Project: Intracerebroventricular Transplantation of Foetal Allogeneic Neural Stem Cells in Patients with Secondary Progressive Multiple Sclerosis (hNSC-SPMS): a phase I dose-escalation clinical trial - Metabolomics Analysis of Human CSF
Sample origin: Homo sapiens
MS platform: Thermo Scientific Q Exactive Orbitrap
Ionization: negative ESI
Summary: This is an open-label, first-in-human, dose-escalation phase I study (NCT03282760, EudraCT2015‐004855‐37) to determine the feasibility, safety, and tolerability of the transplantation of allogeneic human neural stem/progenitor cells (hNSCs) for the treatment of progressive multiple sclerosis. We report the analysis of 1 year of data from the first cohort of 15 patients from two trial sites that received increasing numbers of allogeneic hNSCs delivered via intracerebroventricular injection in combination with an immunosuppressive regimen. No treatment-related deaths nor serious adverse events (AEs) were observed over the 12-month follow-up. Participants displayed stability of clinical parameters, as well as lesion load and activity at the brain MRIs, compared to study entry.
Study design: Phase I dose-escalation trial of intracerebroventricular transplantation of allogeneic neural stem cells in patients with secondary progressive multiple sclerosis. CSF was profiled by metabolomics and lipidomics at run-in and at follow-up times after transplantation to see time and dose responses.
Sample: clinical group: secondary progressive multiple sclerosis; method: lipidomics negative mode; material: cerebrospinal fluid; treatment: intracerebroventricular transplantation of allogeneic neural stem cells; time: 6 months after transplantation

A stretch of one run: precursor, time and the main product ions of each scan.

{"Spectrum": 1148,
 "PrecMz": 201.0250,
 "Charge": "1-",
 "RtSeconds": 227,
 "peaks": [[59.012, 100], [157.035, 5], [159.014, 6], [201.025, 10]]}

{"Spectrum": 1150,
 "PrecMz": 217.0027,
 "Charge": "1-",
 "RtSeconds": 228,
 "peaks": [[59.012, 100], [174.992, 41], [217.003, 15]]}

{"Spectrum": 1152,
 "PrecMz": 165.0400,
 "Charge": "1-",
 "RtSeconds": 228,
 "peaks": [[74.989, 5], [91.021, 5], [93.000, 6], [149.008, 100], [165.040, 15]]}

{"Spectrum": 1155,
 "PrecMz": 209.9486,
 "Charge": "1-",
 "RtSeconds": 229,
 "peaks": [[61.987, 100], [209.948, 32]]}

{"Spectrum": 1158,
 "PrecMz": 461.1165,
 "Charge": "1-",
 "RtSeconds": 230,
 "peaks": [[89.041, 82], [264.986, 4], [281.016, 27], [282.996, 8], [339.004, 12], [355.036, 7], [371.066, 100], [445.085, 8]]}

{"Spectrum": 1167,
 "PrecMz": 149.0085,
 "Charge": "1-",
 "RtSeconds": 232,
 "peaks": [[65.013, 8], [65.997, 3], [74.989, 5], [88.861, 3], [93.000, 7], [149.008, 100]]}

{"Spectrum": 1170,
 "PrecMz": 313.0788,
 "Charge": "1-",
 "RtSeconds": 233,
 "peaks": [[74.989, 13], [91.021, 100], [93.000, 13]]}

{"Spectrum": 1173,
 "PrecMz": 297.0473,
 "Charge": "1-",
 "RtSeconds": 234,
 "peaks": [[84.994, 17], [149.008, 93], [264.985, 44], [281.016, 31], [284.138, 21], [297.047, 100]]}

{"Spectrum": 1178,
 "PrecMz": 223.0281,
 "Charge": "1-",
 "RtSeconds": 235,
 "peaks": [[59.012, 1], [74.989, 4], [93.000, 3], [149.009, 4], [206.996, 2], [223.028, 100]]}

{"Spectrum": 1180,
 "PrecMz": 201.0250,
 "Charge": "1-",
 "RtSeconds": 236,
 "peaks": [[59.012, 100], [157.034, 5], [159.014, 6], [201.025, 13]]}

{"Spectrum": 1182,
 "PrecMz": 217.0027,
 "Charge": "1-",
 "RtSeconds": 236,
 "peaks": [[59.012, 100], [174.992, 40], [217.002, 14]]}

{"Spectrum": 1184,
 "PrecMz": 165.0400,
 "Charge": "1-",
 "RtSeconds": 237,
 "peaks": [[74.989, 6], [91.021, 5], [93.000, 8], [149.008, 100], [165.040, 14]]}

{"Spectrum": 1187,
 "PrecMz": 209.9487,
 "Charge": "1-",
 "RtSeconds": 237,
 "peaks": [[61.987, 100], [209.948, 39]]}

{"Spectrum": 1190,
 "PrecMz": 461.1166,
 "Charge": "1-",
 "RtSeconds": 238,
 "peaks": [[89.041, 85], [264.985, 5], [281.016, 31], [282.996, 9], [339.002, 15], [355.034, 7], [371.066, 100], [445.084, 10]]}

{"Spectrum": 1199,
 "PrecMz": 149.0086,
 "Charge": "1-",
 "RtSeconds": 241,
 "peaks": [[50.899, 3], [65.013, 7], [65.997, 5], [74.989, 5], [93.000, 7], [108.987, 4], [113.008, 4], [149.009, 100]]}

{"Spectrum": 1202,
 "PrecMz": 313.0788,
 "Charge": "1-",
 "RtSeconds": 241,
 "peaks": [[74.989, 9], [91.021, 100], [93.000, 15]]}

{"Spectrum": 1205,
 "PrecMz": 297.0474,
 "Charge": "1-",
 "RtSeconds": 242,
 "peaks": [[130.896, 23], [149.009, 83], [238.005, 24], [281.016, 36], [297.048, 100]]}

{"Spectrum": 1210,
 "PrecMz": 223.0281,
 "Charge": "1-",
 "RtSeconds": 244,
 "peaks": [[59.012, 1], [61.987, 1], [74.989, 4], [93.000, 3], [149.008, 3], [206.996, 2], [223.028, 100]]}

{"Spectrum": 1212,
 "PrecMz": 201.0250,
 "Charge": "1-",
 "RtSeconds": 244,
 "peaks": [[59.012, 100], [157.035, 5], [159.014, 6], [201.025, 12]]}

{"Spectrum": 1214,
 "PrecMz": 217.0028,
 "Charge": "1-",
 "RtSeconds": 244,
 "peaks": [[59.012, 100], [174.992, 46], [217.003, 14]]}

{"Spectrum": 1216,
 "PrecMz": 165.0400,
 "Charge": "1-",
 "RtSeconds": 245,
 "peaks": [[74.989, 5], [91.021, 5], [93.000, 6], [149.008, 100], [165.040, 14]]}

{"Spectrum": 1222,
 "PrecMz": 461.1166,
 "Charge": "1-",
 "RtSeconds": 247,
 "peaks": [[89.041, 74], [264.985, 6], [281.016, 23], [282.995, 7], [339.004, 12], [355.035, 6], [371.066, 100], [445.083, 11], [461.118, 4]]}

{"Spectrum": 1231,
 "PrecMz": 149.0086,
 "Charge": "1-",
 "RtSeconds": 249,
 "peaks": [[65.013, 5], [65.997, 5], [74.989, 7], [84.019, 4], [93.000, 7], [149.009, 100]]}

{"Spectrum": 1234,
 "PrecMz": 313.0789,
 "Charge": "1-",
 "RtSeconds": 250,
 "peaks": [[74.989, 8], [91.021, 100], [93.000, 12], [223.028, 5]]}

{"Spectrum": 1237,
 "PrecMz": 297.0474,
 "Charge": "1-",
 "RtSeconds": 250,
 "peaks": [[149.009, 57], [264.984, 38], [281.736, 22], [297.048, 100]]}

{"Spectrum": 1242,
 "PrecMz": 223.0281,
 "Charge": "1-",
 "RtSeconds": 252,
 "peaks": [[61.987, 1], [74.989, 3], [93.000, 4], [149.009, 3], [206.997, 3], [223.028, 100]]}

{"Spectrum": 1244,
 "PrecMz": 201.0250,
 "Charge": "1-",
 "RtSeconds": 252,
 "peaks": [[59.012, 100], [157.035, 4], [159.014, 5], [201.025, 11]]}

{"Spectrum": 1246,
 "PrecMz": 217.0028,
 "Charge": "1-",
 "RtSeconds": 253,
 "peaks": [[59.012, 100], [174.992, 45], [217.003, 15]]}

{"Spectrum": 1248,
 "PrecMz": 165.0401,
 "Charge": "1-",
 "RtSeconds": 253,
 "peaks": [[74.989, 4], [93.000, 7], [149.008, 100], [165.040, 16]]}

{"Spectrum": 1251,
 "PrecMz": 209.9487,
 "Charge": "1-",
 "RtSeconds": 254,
 "peaks": [[61.987, 100], [209.948, 33]]}

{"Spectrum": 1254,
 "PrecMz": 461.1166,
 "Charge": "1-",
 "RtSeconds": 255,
 "peaks": [[89.041, 82], [281.016, 26], [282.995, 6], [339.004, 17], [355.036, 7], [371.066, 100], [445.083, 10]]}

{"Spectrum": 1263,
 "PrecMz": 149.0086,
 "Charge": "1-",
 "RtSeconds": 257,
 "peaks": [[65.013, 6], [65.997, 5], [74.989, 8], [93.000, 7], [149.008, 100]]}

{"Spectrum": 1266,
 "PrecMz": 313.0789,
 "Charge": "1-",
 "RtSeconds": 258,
 "peaks": [[74.989, 11], [91.021, 100], [93.000, 14], [223.029, 4]]}

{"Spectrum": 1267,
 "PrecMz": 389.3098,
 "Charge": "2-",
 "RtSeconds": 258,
 "peaks": [[51.164, 7], [59.012, 100], [62.774, 7], [299.027, 26], [325.269, 9]]}

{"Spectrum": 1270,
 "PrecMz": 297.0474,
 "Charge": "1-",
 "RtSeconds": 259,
 "peaks": [[61.088, 17], [105.037, 19], [143.110, 22], [149.008, 70], [264.986, 30], [281.014, 28], [297.047, 100]]}

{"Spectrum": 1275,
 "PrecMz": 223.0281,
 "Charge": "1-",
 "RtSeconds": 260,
 "peaks": [[59.012, 1], [61.987, 1], [74.985, 1], [74.989, 3], [93.000, 4], [141.015, 1], [149.008, 3], [180.940, 1], [206.997, 2], [223.028, 100]]}

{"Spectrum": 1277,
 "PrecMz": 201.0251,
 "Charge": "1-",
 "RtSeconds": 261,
 "peaks": [[59.012, 100], [157.035, 5], [159.014, 5], [201.025, 12]]}

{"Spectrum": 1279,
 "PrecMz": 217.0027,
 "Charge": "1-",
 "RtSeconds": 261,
 "peaks": [[59.012, 100], [174.992, 43], [217.002, 15]]}

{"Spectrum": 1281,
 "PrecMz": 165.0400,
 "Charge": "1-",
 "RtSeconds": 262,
 "peaks": [[74.989, 6], [93.000, 7], [149.008, 100], [165.040, 15]]}

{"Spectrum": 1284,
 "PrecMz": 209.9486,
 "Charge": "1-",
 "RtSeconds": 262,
 "peaks": [[61.987, 100], [209.949, 37]]}

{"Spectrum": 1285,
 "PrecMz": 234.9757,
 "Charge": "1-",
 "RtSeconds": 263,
 "peaks": [[59.012, 100], [207.952, 6]]}

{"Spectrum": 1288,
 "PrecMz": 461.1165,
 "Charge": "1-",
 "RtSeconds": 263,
 "peaks": [[89.041, 80], [281.016, 25], [282.996, 7], [339.004, 17], [355.033, 5], [371.066, 100], [445.083, 9]]}

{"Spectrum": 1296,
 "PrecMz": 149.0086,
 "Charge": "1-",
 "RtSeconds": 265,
 "peaks": [[65.013, 5], [65.997, 5], [74.989, 4], [93.000, 9], [149.008, 100]]}

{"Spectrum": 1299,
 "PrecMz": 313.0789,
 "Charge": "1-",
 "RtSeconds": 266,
 "peaks": [[74.989, 9], [91.021, 100], [93.000, 13], [223.027, 5]]}

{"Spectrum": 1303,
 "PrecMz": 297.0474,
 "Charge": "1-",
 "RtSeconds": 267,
 "peaks": [[149.009, 50], [213.262, 17], [264.985, 19], [281.015, 30], [297.047, 100]]}

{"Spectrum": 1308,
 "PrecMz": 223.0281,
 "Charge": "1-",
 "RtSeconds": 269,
 "peaks": [[59.012, 1], [61.987, 1], [74.989, 4], [93.000, 3], [149.009, 4], [194.980, 1], [206.996, 3], [223.028, 100]]}

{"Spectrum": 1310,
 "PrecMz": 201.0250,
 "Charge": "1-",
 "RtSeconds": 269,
 "peaks": [[59.012, 100], [157.034, 5], [159.014, 7], [201.025, 13]]}

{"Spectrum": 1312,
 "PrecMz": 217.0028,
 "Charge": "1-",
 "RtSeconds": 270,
 "peaks": [[59.012, 100], [174.992, 43], [217.003, 15]]}

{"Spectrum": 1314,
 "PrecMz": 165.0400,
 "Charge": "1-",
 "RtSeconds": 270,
 "peaks": [[74.989, 5], [93.000, 6], [149.008, 100], [165.040, 15]]}

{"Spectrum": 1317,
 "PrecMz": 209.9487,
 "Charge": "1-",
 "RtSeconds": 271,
 "peaks": [[61.987, 100], [209.949, 35]]}

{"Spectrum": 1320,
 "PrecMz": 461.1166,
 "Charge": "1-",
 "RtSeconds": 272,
 "peaks": [[89.041, 77], [264.985, 5], [281.015, 27], [282.996, 5], [339.003, 17], [355.034, 8], [371.066, 100], [445.084, 9]]}
